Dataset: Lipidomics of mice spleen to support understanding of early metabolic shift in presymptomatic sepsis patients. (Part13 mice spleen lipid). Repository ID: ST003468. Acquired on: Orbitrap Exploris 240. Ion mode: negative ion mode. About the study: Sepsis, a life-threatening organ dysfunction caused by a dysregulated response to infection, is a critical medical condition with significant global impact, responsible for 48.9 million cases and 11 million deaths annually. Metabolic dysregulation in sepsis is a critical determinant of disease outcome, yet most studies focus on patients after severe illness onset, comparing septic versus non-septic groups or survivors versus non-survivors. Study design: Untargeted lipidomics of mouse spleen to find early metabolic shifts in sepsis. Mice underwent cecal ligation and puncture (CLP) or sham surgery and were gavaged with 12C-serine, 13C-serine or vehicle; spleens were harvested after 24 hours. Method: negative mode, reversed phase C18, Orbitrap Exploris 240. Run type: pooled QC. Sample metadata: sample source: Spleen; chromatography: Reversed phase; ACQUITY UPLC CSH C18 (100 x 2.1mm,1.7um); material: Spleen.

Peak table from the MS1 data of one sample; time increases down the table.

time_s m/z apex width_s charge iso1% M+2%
799 1084.185 5.2e5 3 - - -
800 1041.199 8.0e5 13 1 72 -
800 770.570 7.2e5 8 - - -
800 1294.164 6.1e5 9 - - -
800 1317.275 2.4e5 5 1 112 -
800 852.656 2.1e6 4 1 62 18
800 842.628 6.7e5 3 1 45 36
800 857.674 5.7e5 5 1 56 -
800 1133.233 4.6e5 6 - - -
800 920.643 4.6e5 3 1 52 -
800 1135.227 3.4e5 6 1 76 -
800 1220.128 3.0e5 16 - - -
800 1071.097 2.6e5 6 - - -
801 1239.166 6.5e5 12 1 92 69
801 804.588 3.9e5 11 1 57 -
801 869.647 2.5e5 3 - - -
802 206.973 8.6e5 21 - - -
802 1182.201 6.7e5 12 1 81 -
802 688.588 5.0e5 3 - - -
802 817.157 5.7e5 3 1 78 96
802 1146.096 4.4e5 6 - - -
802 727.108 3.1e5 6 - - -
802 1243.075 2.9e5 3 - - -
802 728.108 2.6e5 5 - - -
803 939.110 9.6e5 6 - - -
804 1152.189 2.5e6 16 - - -
804 1089.149 1.8e6 4 - - -
804 1091.153 1.3e6 5 - - -
804 1181.202 1.2e6 5 - - -
804 378.918 4.0e5 20 - - -
804 1026.275 3.8e5 5 - - -
804 1174.198 3.8e5 7 - - -
804 1167.216 3.2e5 6 - - -
804 1193.097 2.8e5 8 - - -
804 981.116 2.7e5 6 - - -
804 1093.151 1.0e6 5 1 74 69
804 972.190 6.6e5 3 - - -
804 1026.021 6.5e5 6 1 89 -
804 609.557 4.4e5 5 - - -
804 1242.076 4.4e5 10 - - -
804 1123.207 3.6e5 5 - - -
804 875.200 2.5e5 5 - - -
805 953.123 1.3e6 5 1 90 99
805 792.612 9.6e5 5 1 60 -
805 1026.304 5.5e5 5 1 95 -
805 940.109 5.3e5 5 - - -
805 1027.048 5.0e5 5 - - -
805 1115.055 3.7e5 4 1 67 86
805 249.978 3.6e5 21 - - -
805 1251.106 3.0e5 9 1 122 108
805 1185.197 2.6e5 6 - - -
806 1090.154 2.0e6 5 - - -
806 1162.054 1.0e6 5 1 75 47
806 1160.055 8.6e5 5 1 83 -
806 1092.154 7.4e5 6 - - -
806 1152.023 5.5e5 5 1 79 85
806 1170.083 4.7e5 6 1 91 95
806 843.659 3.9e5 4 - - -
806 914.549 3.7e5 3 - - -
806 1151.026 3.6e5 4 - - -
806 828.590 3.6e5 4 - - -
806 908.533 3.2e5 3 - - -
806 1150.024 3.0e5 5 - - -
806 1190.232 2.6e5 6 1 88 -
806 846.562 9.1e5 5 1 68 -
806 982.118 3.8e5 6 1 75 -
806 1250.197 3.2e5 13 - - -
806 808.587 2.5e5 4 - - -
807 743.138 1.5e6 4 1 72 55
807 802.575 1.2e6 5 1 50 -
807 1019.222 8.5e5 3 1 99 84
807 942.206 4.1e5 3 1 89 -
807 941.205 3.7e5 3 - - -
807 1250.104 3.3e5 11 - - -
807 819.157 2.9e5 3 - - -
807 818.628 3.4e5 6 - - -
807 567.088 2.8e5 6 - - -
808 1127.177 2.8e5 5 - - -
809 1178.777 4.7e5 3 - - -
809 1024.178 1.1e6 5 - - -
809 692.339 4.8e5 3 - - -
810 896.154 2.3e6 4 - - -
810 1100.091 2.1e6 6 1 98 -
810 1151.188 2.1e6 12 - - -
810 1033.184 2.0e6 4 1 88 61
810 1092.058 1.6e6 6 1 89 73
810 1090.059 1.3e6 5 1 90 -
810 1110.117 1.2e6 5 1 90 68
810 921.150 9.2e5 3 1 79 -
810 1185.179 7.8e5 3 1 93 105
810 1204.100 7.5e5 3 1 90 87
810 967.064 7.1e5 3 - - -
810 1184.199 6.0e5 4 - - -
810 1217.142 4.8e5 20 1 97 -
810 1244.075 3.4e5 11 - - -
810 1056.090 3.2e5 3 - - -
810 1119.131 3.1e5 5 - - -
810 1055.091 2.8e5 3 - - -
810 1092.126 2.5e5 5 - - -
811 1057.089 3.5e5 3 1 92 -
811 1125.177 3.2e5 6 1 80 -
811 241.303 2.8e5 3 - - -
811 702.544 3.7e5 3 - - -
811 372.901 2.9e5 12 - - -
813 780.591 1.6e6 4 1 47 -
813 849.110 6.5e5 11 - - -
813 461.116 5.0e5 4 - - -
813 311.169 5.0e5 14 - - -
813 1270.226 4.7e5 3 - - -
813 1429.119 4.2e5 5 1 98 -
813 235.926 3.7e5 17 - - -
813 1050.152 3.2e5 5 - - -
813 833.189 2.2e6 3 1 68 46
813 1279.100 1.1e6 3 1 68 -
813 1277.101 9.0e5 3 1 98 -
813 747.136 6.9e5 3 1 46 -
813 868.642 3.5e5 3 - - -
814 1120.141 1.3e6 2 - - -
814 639.127 6.5e5 3 - - -
814 1381.216 3.8e5 4 - - -
814 1086.214 3.2e5 5 - - -
814 1379.221 3.0e5 8 - - -
815 1230.204 2.6e6 3 - - -
815 728.559 2.1e6 6 1 46 -
815 1109.250 1.7e6 3 - - -
815 949.163 1.7e6 3 1 75 -
815 921.150 2.1e6 3 1 82 62
815 935.202 8.3e5 5 - - -
815 925.150 6.0e5 2 - - -
815 850.112 3.8e5 12 - - -
816 1073.165 2.4e6 6 1 56 35
816 1071.167 2.1e6 7 1 94 -
816 804.591 1.1e6 6 - - -
816 567.088 1.0e6 5 - - -
816 1328.196 8.9e5 21 1 74 -
816 1091.126 8.0e5 6 - - -
817 1221.183 1.4e6 5 1 92 106
817 203.074 1.3e6 6 - - -
817 937.111 1.1e6 7 1 68 -
817 993.650 9.8e5 6 - - -
817 1182.180 8.5e5 8 - - -
817 1248.249 7.3e5 7 - - -
817 1013.138 5.7e5 8 - - -
817 1199.286 2.4e6 5 - - -
817 299.044 2.4e6 3 - - -
817 371.066 8.5e5 9 - - -
817 293.578 8.0e5 3 - - -
817 847.645 7.7e5 6 - - -
817 987.631 7.2e5 5 - - -
818 877.213 2.6e6 3 1 76 81
818 822.601 1.3e6 2 - - -
818 935.111 1.2e6 9 - - -
818 1131.135 1.0e6 5 1 91 84
818 995.078 9.2e5 5 - - -
818 1016.726 7.9e5 3 - - -
818 848.649 7.4e5 5 - - -
818 1055.617 5.6e5 3 - - -
818 996.079 1.0e6 6 1 91 -
818 201.071 8.0e5 6 - - -
818 521.083 6.2e5 10 - - -
819 907.227 2.6e6 5 - - -
819 639.127 9.2e5 3 - - -
819 890.198 8.9e5 3 1 71 -
819 640.127 7.0e5 3 - - -
820 861.183 2.4e6 3 1 73 63
820 936.112 1.4e6 8 - - -
820 899.647 1.2e6 4 1 55 -
820 1009.130 1.1e6 12 1 91 -
820 860.638 7.4e5 5 - - -
820 1012.135 6.5e5 8 - - -
820 859.204 5.6e5 3 1 84 -
820 1185.192 5.0e5 3 1 49 -
820 727.107 4.8e5 3 - - -
820 462.117 2.6e5 4 - - -
820 950.257 2.6e5 3 - - -
820 889.197 8.4e5 3 - - -
820 1272.211 8.1e5 4 1 118 -
820 1183.200 6.0e5 3 - - -
820 1275.209 5.9e5 5 1 53 49
820 1102.272 5.8e5 7 - - -
820 851.110 3.3e5 7 - - -
821 1151.188 2.1e6 6 1 100 -
821 1293.167 4.2e5 7 - - -
821 1216.155 3.1e5 6 - - -
822 1290.173 9.4e5 14 - - -
822 1262.180 7.7e5 7 1 115 -
822 1228.223 7.5e5 4 - - -
822 1227.224 5.5e5 5 - - -
822 1212.153 4.9e5 7 - - -
822 1130.263 4.6e5 3 1 98 75
822 1416.156 3.9e5 7 - - -
822 1129.263 3.3e5 3 - - -
822 1413.159 2.9e5 6 - - -
822 1325.104 6.6e5 5 1 71 -
822 1213.157 6.0e5 8 1 100 -
823 1254.148 8.8e5 7 1 93 73
823 1386.165 3.3e5 7 - - -
823 249.978 3.3e5 16 - - -
823 1294.161 2.7e5 12 - - -
824 780.591 7.4e5 5 1 52 -
824 1252.149 5.5e5 5 1 106 -
824 886.653 2.8e5 5 1 62 -
824 1043.208 2.5e5 4 - - -
824 1241.167 2.4e5 4 - - -
824 1205.059 1.1e6 4 1 114 108
824 1379.221 5.2e5 15 1 123 -
824 1215.153 5.0e5 6 - - -
824 1251.064 4.9e5 4 1 108 -
824 1382.219 4.9e5 14 1 71 33
824 1363.174 2.5e5 12 1 106 106
825 1065.222 7.8e5 4 1 90 76
825 1295.108 6.1e5 4 1 112 -
825 1304.208 4.5e5 14 1 84 -
825 1076.116 4.2e5 3 1 66 74
825 1084.148 4.2e5 3 - - -
825 769.622 3.7e5 3 - - -
825 936.669 3.3e5 4 - - -
826 1085.218 6.6e5 4 1 77 92
826 964.211 4.9e5 5 - - -
826 1165.211 3.9e5 4 - - -
826 1325.305 3.2e5 9 1 67 -
827 521.083 1.5e6 7 1 45 37
827 1031.157 1.2e6 4 - - -
827 861.184 1.1e6 4 1 79 70
827 1337.068 4.0e5 7 1 130 -
827 1185.192 4.0e5 5 1 83 62
827 834.190 4.0e5 4 - - -
827 1174.202 3.6e5 7 - - -
827 1026.245 3.2e5 5 1 73 62
827 1384.079 2.7e5 4 1 120 72
827 1030.093 2.5e5 3 1 61 96
828 661.110 8.9e5 5 1 46 -
828 1192.099 8.0e5 9 - - -
828 977.231 7.5e5 5 1 84 66
828 1194.097 6.4e5 8 - - -
828 1040.124 6.2e5 5 1 82 99
828 1050.151 5.2e5 4 1 67 73
828 1182.206 4.6e5 4 - - -
828 1215.144 3.4e5 4 - - -
828 787.073 3.2e5 9 1 58 -
828 339.200 2.9e5 15 - - -
828 1025.242 2.8e5 11 - - -
828 1351.129 2.8e5 10 1 96 86
828 1389.004 2.6e5 6 - - -
828 221.025 2.5e5 8 - - -
828 1203.281 3.9e5 3 - - -
829 1204.282 5.6e5 3 1 94 56
829 1076.189 4.2e5 5 - - -
829 880.124 3.8e5 3 1 50 -
829 235.926 3.1e5 15 - - -
830 949.163 2.6e6 6 1 85 81
830 1323.106 7.3e5 4 1 118 -
830 1077.188 4.9e5 5 1 81 63
830 638.573 1.9e6 4 1 42 11
830 1039.215 1.9e6 6 1 102 98
830 664.589 9.3e5 4 - - -
830 628.544 5.4e5 3 - - -
830 772.586 5.1e5 5 1 45 -
830 1069.278 5.1e5 3 1 90 81
830 655.563 4.0e5 3 - - -
830 912.669 2.5e5 3 - - -
831 1091.222 2.6e6 3 1 95 -
831 1101.254 2.6e6 3 1 101 108
831 567.088 1.9e6 4 1 49 32
831 1011.129 1.0e6 5 1 57 30
831 206.973 8.8e5 16 - - -
831 1009.130 8.3e5 5 1 97 -
831 1114.227 4.5e5 5 - - -
831 1441.188 4.1e5 15 1 73 -
831 1126.213 3.3e5 3 - - -
831 1390.001 3.0e5 8 1 115 75
831 1069.097 2.8e5 15 - - -
831 1125.211 2.8e5 4 - - -
832 844.643 2.3e6 5 1 66 50
832 1145.093 2.3e6 4 1 113 -
832 922.659 2.3e6 3 1 51 22
832 461.116 2.0e6 4 1 37 26
832 803.105 1.5e6 3 1 63 54
832 859.690 1.5e6 5 1 48 -
832 871.662 9.0e5 3 1 69 -
832 893.155 8.8e5 4 1 87 96
832 1193.098 8.6e5 8 - - -
832 1037.234 8.2e5 4 1 100 -
832 1191.097 7.7e5 10 - - -
832 507.122 7.5e5 4 1 36 -
832 1161.153 6.8e5 8 - - -
832 1379.108 5.6e5 3 1 114 89
832 1195.097 3.6e5 5 - - -
832 912.625 3.5e5 3 - - -
832 1186.327 2.8e5 4 1 100 56
832 807.102 2.6e5 3 - - -
832 798.601 2.6e5 3 - - -
832 1248.218 2.1e6 4 1 108 89
832 1247.217 1.6e6 5 - - -
832 1162.227 1.4e6 5 - - -
832 1161.224 1.1e6 4 - - -
832 1164.213 8.5e5 5 1 62 -
832 990.647 7.1e5 3 1 58 -
832 1381.220 6.5e5 15 - - -
832 1472.347 5.5e5 3 1 140 95
832 1415.162 4.8e5 5 1 91 62
832 1476.123 3.5e5 7 1 76 44
832 1413.162 3.4e5 5 - - -
832 1473.124 2.9e5 6 - - -
833 1263.139 1.7e6 9 1 109 -
833 1474.126 5.0e5 6 - - -
833 1471.341 3.1e5 3 - - -
833 1340.259 2.6e5 8 1 79 -
833 818.628 9.1e5 3 1 46 44
833 896.644 8.3e5 4 1 54 20
833 1431.117 6.8e5 13 1 71 45
833 1356.190 4.2e5 5 1 55 -
833 833.675 3.5e5 3 - - -
833 1302.206 3.1e5 14 - - -
833 1383.874 2.9e5 3 1 81 -
833 1216.135 2.8e5 7 - - -
835 707.594 8.3e5 4 - - -
835 806.606 5.4e5 3 - - -
835 1354.197 4.7e5 4 - - -
835 680.575 2.2e6 4 1 51 -
835 1336.197 7.2e5 10 1 107 -
836 664.589 1.2e6 3 1 39 -
836 817.178 1.1e6 4 - - -
836 1260.287 1.0e6 3 1 88 80
836 805.105 9.7e5 5 - - -
836 1325.196 9.6e5 30 - - -
836 804.107 9.1e5 4 - - -
836 894.155 6.8e5 5 - - -
836 1073.165 5.9e5 5 - - -
836 1387.164 5.3e5 10 - - -
837 1011.199 2.4e6 6 1 86 76
837 1248.501 2.2e6 3 1 93 -
837 1026.250 2.1e6 4 1 76 63
837 1248.119 2.1e6 3 - - -
837 1273.303 1.8e6 4 1 123 88
837 1326.191 1.6e6 15 1 114 95
837 1248.463 1.6e6 3 - - -
837 299.044 1.6e6 4 - - -
837 935.110 1.4e6 4 1 67 76
837 1375.183 1.1e6 5 1 59 50
837 203.074 1.0e6 5 - - -
837 1281.291 9.1e5 5 1 86 82
837 1279.297 8.8e5 6 - - -
837 893.155 7.2e5 5 - - -
837 312.083 7.1e5 3 - - -
837 1254.208 6.8e5 8 - - -
837 312.332 6.4e5 3 - - -
837 729.178 6.1e5 5 - - -
837 311.832 5.9e5 3 - - -
837 1362.287 5.3e5 4 - - -
837 440.888 5.1e5 6 - - -
837 1303.210 5.1e5 30 - - -
837 1133.133 4.7e5 9 - - -
837 288.936 4.4e5 5 - - -
837 1101.260 2.4e6 4 1 106 107
837 1348.206 8.8e5 4 - - -
837 201.071 6.7e5 4 - - -
837 446.905 6.5e5 3 - - -
837 877.209 5.7e5 4 - - -
837 878.214 5.5e5 4 1 88 -
838 845.675 2.6e6 5 1 53 -
838 304.914 6.7e5 13 - - -
838 1347.218 5.7e5 3 - - -
838 1386.168 4.2e5 4 - - -
839 671.099 1.0e6 6 - - -
839 1322.272 7.3e5 6 - - -
839 672.100 7.3e5 3 - - -
839 1278.301 6.0e5 10 - - -
839 1297.112 3.5e5 5 1 83 -
839 339.200 3.2e5 418 - - -
840 1180.176 1.8e6 14 1 54 22
840 1183.268 1.1e6 3 1 88 83
840 1325.105 6.5e5 5 1 69 42
840 1194.157 5.4e5 4 - - -
840 1205.069 4.6e5 5 - - -
840 1208.062 4.6e5 6 1 77 -
840 1132.135 3.6e5 6 - - -
840 1184.128 3.0e5 5 - - -
840 1301.212 2.6e5 11 - - -
841 1196.154 5.1e5 5 1 53 -
841 1379.223 4.2e5 22 1 118 -
841 1305.211 4.2e5 5 1 64 -
841 1193.157 3.6e5 3 - - -
841 1202.190 3.2e5 3 - - -
841 1338.193 7.8e5 11 - - -
841 311.169 5.1e5 30 - - -
841 807.611 2.5e5 3 - - -
842 996.077 1.2e6 5 1 76 61
842 1131.132 4.2e5 5 - - -
842 1234.260 2.0e6 3 1 104 76
842 1233.261 1.5e6 4 - - -
842 1037.234 1.3e6 5 - - -
842 995.077 1.2e6 5 - - -
842 1122.239 6.1e5 3 - - -
842 1042.085 3.3e5 3 1 89 -
842 1124.235 3.1e5 4 - - -
842 1083.241 2.5e5 5 1 71 -
843 1146.130 1.0e6 4 1 55 -
843 803.105 9.6e5 5 - - -
843 1125.208 7.9e5 5 1 89 96
